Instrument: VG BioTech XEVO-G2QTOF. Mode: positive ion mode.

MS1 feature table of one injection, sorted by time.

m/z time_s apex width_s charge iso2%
190.957 436 1.6e2 3 - -
204.137 436 1.5e2 2 - -
113.019 436 1.4e2 2 - -
253.216 437 1.6e2 3 - -
184.977 437 1.4e2 2 - -
139.988 437 2.1e2 5 - -
186.980 437 1.9e2 3 - -
367.187 437 1.2e2 2 - -
186.953 437 1.1e2 2 - -
188.956 438 1.4e2 4 - -
509.183 438 1.1e2 3 - -
142.118 438 1.8e2 2 - -
90.502 438 1.5e2 1 - -
251.198 438 1.4e2 2 - -
483.243 438 1.2e2 1 - -
149.130 438 1.1e2 2 - -
523.279 438 1.4e2 2 - -
182.985 438 1.2e2 1 - -
689.357 438 2.0e2 3 - -
156.987 438 1.5e2 1 - -
169.971 438 1.4e2 1 - -
171.141 439 1.6e2 2 - -
353.086 439 1.0e2 2 - -
223.987 439 1.6e2 2 - -
165.983 439 1.2e2 4 - -
499.232 440 3.4e2 1 - -
149.931 440 2.2e2 3 - -
691.377 440 1.8e2 1 - -
94.045 440 1.4e2 2 - -
253.221 440 1.1e2 3 - -
128.952 440 1.9e2 3 - -
176.091 440 1.3e2 5 - -
199.171 440 1.7e2 5 - -
449.098 440 1.6e2 3 - -
443.320 440 1.3e2 1 - -
441.296 440 1.3e2 1 - -
112.519 440 2.0e2 1 - -
223.992 440 1.8e2 5 - -
230.247 440 1.1e2 2 - -
185.151 441 1.4e2 3 - -
